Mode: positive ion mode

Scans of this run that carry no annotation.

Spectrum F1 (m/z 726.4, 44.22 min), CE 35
291.5|7
377.2|6
427.1|10
546.3|7
549.5|8
591.1|7
608.6|43
609.5|100
631.6|11
633.0|10
641.7|5
679.6|7
689.2|9
703.1|5
708.3|12
710.5|5
717.0|11
718.1|14

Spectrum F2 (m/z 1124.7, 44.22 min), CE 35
995.7|8
1038.7|4
1065.6|49
1066.7|100
1096.7|4
1105.6|10
1106.7|25

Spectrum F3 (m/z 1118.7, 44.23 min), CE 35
459.2|36
473.3|95
602.6|29
668.0|82
681.3|24
790.1|16
863.5|52
879.3|43
896.5|58
956.4|100
988.8|59
1005.5|33
1008.7|98
1044.9|36
1060.4|35
1075.6|61
1082.8|29
1088.1|69

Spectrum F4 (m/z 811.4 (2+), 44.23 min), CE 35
666.1|14
680.1|48
681.0|8
722.4|8
723.1|10
727.7|5
736.6|100
737.5|20
787.8|11
788.5|12
793.2|10
794.1|5
1065.4|7
1066.5|4
1164.6|19
1165.6|12
1221.5|6
1222.5|5

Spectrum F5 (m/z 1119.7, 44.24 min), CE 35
592.3|36
667.5|29
777.1|82
906.7|33
910.6|100
911.7|69
920.6|29
959.8|52
962.4|29
1013.9|38
1019.2|77
1022.7|35
1047.5|91
1073.6|71
1090.7|56
1091.9|57
1092.9|38
1101.8|42

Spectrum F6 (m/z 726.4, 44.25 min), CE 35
317.7|8
353.2|4
363.3|10
399.3|5
487.7|5
542.5|6
574.7|13
595.2|7
607.0|5
608.3|100
609.4|90
613.4|4
628.9|29
647.5|14
671.3|6
685.3|11
697.3|6
708.0|13

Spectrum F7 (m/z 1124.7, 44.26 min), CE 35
994.5|4
995.6|7
1038.6|4
1065.6|62
1066.6|100
1096.7|4
1105.8|16
1106.7|23

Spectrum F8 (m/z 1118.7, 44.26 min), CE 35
340.2|13
428.2|66
451.3|43
486.8|38
626.4|14
654.5|60
736.1|25
763.5|9
890.5|53
898.5|64
911.0|13
930.6|46
1090.9|100
1091.6|88
1101.8|30

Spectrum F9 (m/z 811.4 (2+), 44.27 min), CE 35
666.1|14
680.1|50
681.0|8
722.8|14
728.0|5
736.6|100
737.5|18
788.1|18
789.0|4
793.8|7
801.7|5
994.6|5
1065.4|6
1066.6|4
1164.5|14
1165.6|10
1221.6|7
1222.6|5

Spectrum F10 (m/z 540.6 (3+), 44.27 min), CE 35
288.6|34
297.3|31
327.4|57
340.6|34
341.3|40
344.8|34
382.4|89
396.3|96
402.4|39
404.3|35
455.0|45
476.4|79
494.7|100
508.8|28
510.0|26
729.4|62
737.0|44
1164.6|76

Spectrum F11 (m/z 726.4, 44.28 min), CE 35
220.0|11
228.1|11
350.8|34
382.3|15
385.4|16
590.5|13
598.8|10
607.5|28
608.2|66
609.2|100
610.2|20
619.8|15
622.1|16
631.6|18
640.6|13
658.7|10
669.2|27
707.5|35

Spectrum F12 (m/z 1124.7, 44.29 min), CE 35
994.6|8
995.7|6
1037.6|3
1038.7|3
1065.7|100
1066.6|79
1095.7|4
1096.7|3
1105.7|22
1106.7|20

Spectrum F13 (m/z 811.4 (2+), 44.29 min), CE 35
666.1|17
680.1|59
681.1|13
722.7|19
727.7|7
736.4|64
737.0|100
788.2|26
789.0|9
793.7|10
801.8|6
1065.6|10
1066.5|7
1164.5|17
1165.5|18
1166.6|8
1221.6|6
1222.6|7

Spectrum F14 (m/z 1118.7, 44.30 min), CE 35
486.6|21
609.3|19
763.6|55
776.5|35
853.8|35
956.0|65
962.5|55
983.4|28
1008.4|15
1061.5|45
1091.7|100
1100.6|4

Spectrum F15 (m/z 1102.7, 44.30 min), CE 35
339.1|6
485.3|26
486.3|21
504.2|5
514.2|5
607.3|11
647.3|32
648.3|29
665.3|100
666.4|64
834.7|4
892.3|10
893.4|6
971.5|8
1043.4|11
1044.5|20
1083.7|15
1084.6|41

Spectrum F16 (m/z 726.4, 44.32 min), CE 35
351.1|6
379.1|6
381.5|4
394.2|4
444.6|5
470.6|6
511.4|5
571.5|9
607.6|14
608.7|38
609.3|100
633.7|5
652.6|6
657.9|5
666.1|23
685.3|6
693.4|16
708.2|5

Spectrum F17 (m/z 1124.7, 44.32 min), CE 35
994.6|7
995.7|6
1037.7|3
1038.6|3
1065.7|100
1066.6|95
1095.6|4
1096.7|4
1105.6|22
1106.6|27

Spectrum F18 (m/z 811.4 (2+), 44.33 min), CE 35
666.1|11
679.8|28
680.5|33
722.3|5
723.0|8
736.6|100
737.5|20
788.1|17
793.0|5
793.7|6
801.8|8
994.4|4
1065.5|7
1066.6|4
1164.5|15
1165.6|11
1221.6|6
1222.5|7

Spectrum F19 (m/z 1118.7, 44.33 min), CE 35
456.2|27
516.9|14
538.5|47
587.7|9
615.6|19
680.9|32
814.0|20
887.1|28
962.6|45
1005.6|23
1019.4|4
1020.6|86
1060.4|68
1089.6|100
1092.2|21

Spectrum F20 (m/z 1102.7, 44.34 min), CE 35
339.2|7
372.1|6
485.3|27
486.2|27
607.3|9
608.4|9
647.3|24
648.3|32
665.2|86
666.3|100
891.5|7
892.4|14
893.5|11
971.5|11
989.5|8
1044.5|25
1083.7|11
1084.7|46

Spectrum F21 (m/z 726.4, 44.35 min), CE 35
350.9|4
397.4|8
400.9|5
444.6|11
446.5|6
514.1|5
572.5|7
589.4|5
607.0|12
608.4|58
609.4|100
632.6|11
662.3|12
666.1|6
667.6|12
685.4|13
703.4|9
708.3|18

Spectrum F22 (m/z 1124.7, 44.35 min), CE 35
994.6|8
995.6|7
1038.7|4
1065.6|100
1066.6|96
1095.6|3
1096.7|3
1105.6|23
1106.6|23

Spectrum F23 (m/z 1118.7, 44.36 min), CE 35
433.9|16
501.2|54
504.2|30
604.4|39
627.5|36
722.6|64
763.5|51
894.7|27
914.6|56
932.5|59
944.5|72
976.5|56
991.8|45
1008.7|15
1074.7|49
1075.6|100
1091.6|56
1101.9|26

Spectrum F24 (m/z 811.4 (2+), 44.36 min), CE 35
665.9|6
666.5|10
680.1|51
681.0|12
722.4|7
723.1|11
736.6|100
737.5|15
788.0|9
788.6|10
793.8|7
802.1|4
1065.5|7
1066.5|5
1164.6|15
1165.6|12
1221.6|6
1222.6|5

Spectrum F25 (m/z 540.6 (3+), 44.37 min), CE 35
226.5|79
286.1|73
312.5|56
327.4|89
358.6|89
380.3|65
393.7|72
404.6|86
452.6|95
455.4|56
466.4|76
480.6|99
498.5|71
504.5|56
522.6|100
523.6|98
531.9|87
679.8|73

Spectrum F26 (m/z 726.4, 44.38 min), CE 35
403.2|5
442.2|8
558.7|5
608.6|43
609.3|100
613.5|6
628.5|4
685.9|4
707.0|3
708.5|7

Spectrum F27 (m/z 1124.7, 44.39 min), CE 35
994.6|8
995.7|6
1037.7|3
1038.7|3
1065.7|100
1066.6|82
1095.6|3
1096.6|3
1105.7|25
1106.7|21

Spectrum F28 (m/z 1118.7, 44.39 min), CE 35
488.0|64
602.5|45
610.7|22
670.5|40
717.5|49
779.5|41
895.3|37
902.7|46
910.5|36
928.9|43
971.8|25
1008.6|48
1033.1|100
1047.6|48
1049.6|39
1075.7|27
1090.9|53
1102.1|42

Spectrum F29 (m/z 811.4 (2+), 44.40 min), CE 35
666.2|13
679.9|20
680.5|31
722.4|5
723.1|8
736.6|100
737.5|14
788.1|17
788.9|4
793.6|9
801.7|5
1065.6|7
1066.6|4
1164.6|11
1165.6|13
1166.5|4
1221.5|6
1222.6|4

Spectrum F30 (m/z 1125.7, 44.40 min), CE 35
995.7|4
996.7|6
1039.7|4
1065.6|4
1066.7|66
1067.6|100
1097.7|4
1106.6|14
1107.7|26

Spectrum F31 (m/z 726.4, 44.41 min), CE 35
341.3|7
351.1|4
361.2|8
485.2|5
518.3|8
527.2|4
532.4|7
608.4|71
609.3|100
609.9|5
612.7|5
634.2|10
669.6|10
672.5|6
680.1|9
681.5|4
708.9|10
710.4|8

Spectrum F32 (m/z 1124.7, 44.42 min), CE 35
994.5|4
995.5|6
1038.6|3
1065.6|50
1066.6|100
1096.8|4
1105.7|11
1106.7|20

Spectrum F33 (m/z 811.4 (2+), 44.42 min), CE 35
666.2|14
680.1|44
680.9|12
722.6|12
727.7|5
736.6|100
737.4|19
788.2|23
793.4|5
794.2|6
801.8|6
1065.5|6
1066.5|4
1164.6|17
1165.5|11
1166.5|4
1221.6|8
1222.6|6

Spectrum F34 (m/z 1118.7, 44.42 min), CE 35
520.9|29
538.4|59
682.6|54
722.2|30
923.6|27
948.6|22
961.5|90
962.5|100
1075.2|52
1075.8|32
1091.6|28

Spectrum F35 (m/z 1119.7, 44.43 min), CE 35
445.3|26
692.3|13
774.9|35
779.9|21
821.7|10
862.6|71
879.5|20
890.8|11
898.6|34
948.4|14
990.0|20
990.7|10
1006.4|13
1009.7|78
1076.8|14
1091.8|100
1092.8|49
1101.8|36

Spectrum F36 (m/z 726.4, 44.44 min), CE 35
225.4|4
302.1|7
351.0|8
366.3|5
399.7|4
433.1|6
487.1|4
512.6|4
546.6|4
563.4|4
570.3|4
591.2|3
596.1|6
608.3|76
609.2|100
609.8|14
632.5|8
707.6|7

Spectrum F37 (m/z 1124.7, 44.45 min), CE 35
863.6|3
994.6|8
995.6|8
1037.7|4
1038.6|4
1065.7|100
1066.6|95
1095.6|4
1096.7|3
1105.7|21
1106.6|24

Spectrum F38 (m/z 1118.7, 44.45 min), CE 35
389.0|47
610.1|23
633.2|16
763.4|33
777.7|31
794.3|15
804.4|15
877.6|37
886.7|12
917.8|26
960.8|26
962.3|27
992.8|22
1049.9|13
1090.9|60
1091.9|100
1100.8|60
1103.0|26

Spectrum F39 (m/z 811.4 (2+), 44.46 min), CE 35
666.2|17
679.8|21
680.4|39
722.7|14
727.8|5
736.6|100
737.5|24
787.8|6
788.5|16
793.2|8
794.1|9
1065.5|6
1066.5|6
1164.6|15
1165.6|18
1166.6|6
1221.5|6
1222.6|7

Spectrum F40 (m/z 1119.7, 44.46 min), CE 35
734.6|23
765.1|44
777.1|34
779.1|27
799.6|38
867.0|33
887.5|19
910.5|23
928.7|48
948.8|26
949.4|37
955.4|30
986.7|51
1008.6|30
1061.6|35
1071.4|25
1091.7|100
1102.6|42

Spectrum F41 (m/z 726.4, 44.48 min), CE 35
292.3|6
350.9|10
454.4|11
455.2|11
470.2|10
546.2|6
550.1|9
556.8|10
607.6|6
608.4|65
609.4|100
623.4|15
640.8|16
641.5|11
681.9|12
685.2|7
694.7|12
708.0|24

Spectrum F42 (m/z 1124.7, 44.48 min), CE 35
994.6|6
995.7|6
1038.6|4
1065.7|76
1066.7|100
1095.6|3
1096.8|4
1105.7|17
1106.6|26

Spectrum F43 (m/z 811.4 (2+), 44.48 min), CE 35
665.8|10
666.5|10
680.1|69
681.0|16
722.4|10
723.2|12
727.8|7
736.4|68
737.0|100
738.0|7
788.2|26
793.3|11
994.5|8
1065.4|9
1164.6|20
1165.6|19
1221.6|8
1222.6|9

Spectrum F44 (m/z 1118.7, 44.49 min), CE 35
554.3|30
617.3|21
749.5|34
774.3|80
874.4|27
930.3|42
947.6|19
955.7|7
990.7|24
1008.8|42
1075.4|39
1091.5|100
1100.4|22

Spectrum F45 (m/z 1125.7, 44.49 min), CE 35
995.7|5
996.6|5
1066.6|100
1067.6|84
1096.7|3
1097.8|3
1106.6|20
1107.7|24

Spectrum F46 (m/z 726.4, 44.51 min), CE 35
331.5|13
369.5|6
377.2|6
384.5|8
395.3|6
440.2|11
500.3|8
547.3|9
558.5|11
608.3|82
609.3|100
612.7|9
613.6|16
647.2|17
652.3|7
693.8|8
702.5|12
708.9|15

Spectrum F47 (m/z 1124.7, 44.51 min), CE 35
994.6|7
995.7|6
1037.6|4
1038.6|4
1065.6|100
1066.6|89
1095.6|3
1105.7|22
1106.7|25

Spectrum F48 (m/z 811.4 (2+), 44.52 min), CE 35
666.1|21
680.1|83
681.0|11
722.7|18
736.4|86
737.0|100
788.2|27
789.0|6
793.2|13
794.0|7
801.7|6
994.5|6
1065.5|11
1066.5|7
1164.7|24
1165.7|18
1221.6|9
1222.6|8

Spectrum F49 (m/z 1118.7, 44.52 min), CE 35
666.2|10
777.9|6
795.5|48
912.9|13
959.8|32
1001.4|15
1028.6|57
1061.7|12
1091.6|100
1100.8|41

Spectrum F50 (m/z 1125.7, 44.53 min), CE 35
995.7|7
996.6|7
1038.6|4
1039.7|5
1066.1|25
1066.9|93
1067.7|100
1096.7|4
1097.6|5
1106.6|21
1107.7|35

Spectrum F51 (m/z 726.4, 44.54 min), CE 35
289.7|5
330.0|3
415.2|7
421.5|5
500.6|4
535.5|4
545.9|4
570.2|4
598.7|5
607.7|3
608.6|50
609.4|100
627.4|6
657.2|4
680.6|4
690.3|4
707.4|10
708.5|4

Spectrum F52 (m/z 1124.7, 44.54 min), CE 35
994.6|6
995.6|7
1037.7|4
1038.7|4
1065.7|81
1066.6|100
1095.7|4
1096.6|4
1105.7|19
1106.7|23

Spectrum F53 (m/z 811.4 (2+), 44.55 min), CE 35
666.1|15
680.1|50
680.9|7
722.4|7
723.1|9
727.6|4
736.6|100
737.4|16
787.9|11
788.6|12
793.2|6
994.5|4
1065.5|6
1066.5|4
1164.6|15
1165.6|11
1166.5|4
1221.6|6

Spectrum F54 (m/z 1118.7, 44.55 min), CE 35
485.6|39
665.2|59
685.1|72
736.5|83
779.5|57
877.4|87
896.5|18
914.5|34
990.2|21
1023.7|73
1073.1|97
1075.8|37
1084.6|48
1089.6|100
1092.0|44
1100.6|53

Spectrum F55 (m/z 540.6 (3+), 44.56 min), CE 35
251.9|21
283.4|13
297.4|16
308.5|21
327.4|16
381.2|31
396.0|17
397.2|11
460.2|18
464.5|22
471.9|25
509.6|21
513.4|15
522.8|22
532.2|38
671.8|31
736.4|100
813.3|16

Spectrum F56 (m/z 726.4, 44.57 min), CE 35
274.8|5
305.6|12
361.5|6
409.4|7
488.2|5
525.4|9
607.7|14
608.4|83
609.3|100
627.5|12
640.6|5
646.6|12
654.6|12
685.1|10
689.1|13
699.4|8
707.7|28
708.7|18

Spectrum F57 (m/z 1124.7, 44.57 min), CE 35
994.6|3
995.6|7
1038.7|4
1065.7|43
1066.6|100
1096.7|4
1105.7|10
1106.7|26

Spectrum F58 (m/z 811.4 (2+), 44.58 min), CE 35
666.1|17
680.1|49
681.0|10
722.6|14
727.9|6
736.6|100
737.5|24
788.1|20
793.2|9
794.0|4
801.8|6
1065.5|6
1066.5|6
1164.6|16
1165.6|13
1166.6|4
1221.6|7
1222.6|6

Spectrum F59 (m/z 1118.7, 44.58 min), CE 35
486.4|10
501.9|7
607.5|17
629.0|15
636.7|21
669.3|7
736.2|28
767.6|6
781.5|13
832.7|38
836.1|14
891.3|8
992.6|24
1075.6|28
1089.6|39
1091.6|20
1101.1|100
1101.8|6

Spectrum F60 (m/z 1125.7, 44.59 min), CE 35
995.6|6
996.7|8
1038.8|4
1039.8|4
1066.2|24
1066.9|100
1067.7|92
1097.7|5
1106.7|23
1107.7|32

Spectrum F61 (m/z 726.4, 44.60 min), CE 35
255.2|6
263.1|7
374.4|6
469.2|6
548.4|8
608.7|38
609.4|100
627.6|5
638.6|8
663.5|6
680.0|12
685.2|7
685.9|7
690.6|9
691.5|6
694.6|7
707.8|10
708.6|13

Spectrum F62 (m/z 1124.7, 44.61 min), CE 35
994.7|8
995.7|8
1037.7|3
1038.7|4
1065.7|85
1066.7|100
1095.6|3
1096.6|4
1105.7|20
1106.6|27

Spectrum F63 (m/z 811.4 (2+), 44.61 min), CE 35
665.9|6
666.5|14
680.3|46
681.2|11
723.0|16
728.1|6
736.7|100
737.5|27
788.3|17
789.0|7
793.6|11
794.5|4
995.5|5
1066.4|8
1164.5|9
1165.5|15
1166.5|6
1222.6|5

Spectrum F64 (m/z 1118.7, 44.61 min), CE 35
649.1|32
664.2|34
666.5|36
708.2|33
737.6|31
749.6|34
821.4|29
835.8|66
876.4|97
877.8|100
898.5|48
910.4|20
948.7|14
991.9|38
1005.4|48
1009.0|18
1090.1|16
1091.9|96

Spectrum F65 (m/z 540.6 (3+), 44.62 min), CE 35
221.1|33
297.4|16
327.2|63
332.5|16
369.8|34
400.5|25
414.5|18
441.1|13
450.4|15
454.8|17
483.5|13
512.3|27
513.7|14
522.2|35
523.2|100
675.4|24
680.4|66
736.5|44

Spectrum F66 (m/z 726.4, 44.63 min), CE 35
320.5|6
339.7|9
469.4|9
471.5|9
490.4|6
491.4|7
519.2|6
608.2|78
609.2|100
639.2|6
651.4|13
652.6|7
685.6|10
694.4|5
703.0|7
707.3|19
708.1|25
708.8|7

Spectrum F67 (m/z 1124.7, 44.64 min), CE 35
994.6|8
995.6|7
1037.7|3
1038.6|3
1065.7|100
1066.6|98
1095.7|4
1096.6|3
1105.7|22
1106.7|24

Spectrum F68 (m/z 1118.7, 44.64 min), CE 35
486.1|11
631.6|24
739.6|29
851.1|5
956.5|37
961.4|72
962.3|10
990.6|42
1033.9|73
1060.8|28
1075.9|100
1082.3|31

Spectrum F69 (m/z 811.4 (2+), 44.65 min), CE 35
666.1|11
680.1|42
681.0|8
722.4|9
723.1|11
727.7|4
736.6|100
737.5|19
788.2|18
793.2|7
794.0|6
801.7|6
1065.4|5
1066.4|4
1164.5|14
1165.5|14
1221.6|5
1222.6|5

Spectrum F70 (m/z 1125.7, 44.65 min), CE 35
995.6|8
996.6|6
1038.6|3
1039.6|4
1065.9|10
1066.6|100
1067.6|96
1096.6|5
1106.6|25
1107.7|23

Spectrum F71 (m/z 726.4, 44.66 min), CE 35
321.1|6
334.1|7
384.1|10
411.2|6
446.3|5
470.4|4
472.3|8
514.0|8
582.5|15
606.7|7
608.3|57
609.3|100
621.5|6
667.1|6
672.5|10
685.5|10
707.7|14
708.4|17

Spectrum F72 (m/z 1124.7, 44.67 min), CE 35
994.5|7
995.6|8
1038.7|4
1065.6|73
1066.6|100
1096.6|4
1105.7|17
1106.7|27

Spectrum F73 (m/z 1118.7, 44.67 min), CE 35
609.4|68
668.0|22
725.7|100
763.4|99
816.7|21
906.5|22
916.6|65
948.7|13
980.5|25
1000.8|47
1004.7|58
1061.6|43
1090.5|22
1091.5|25
1118.5|21

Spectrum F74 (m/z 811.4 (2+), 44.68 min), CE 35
666.1|13
680.2|49
681.0|6
722.3|5
723.0|8
728.3|3
736.6|100
737.4|21
788.2|15
793.7|7
801.7|5
1065.5|5
1066.6|5
1164.5|12
1165.6|13
1166.6|4
1221.6|6
1222.6|5
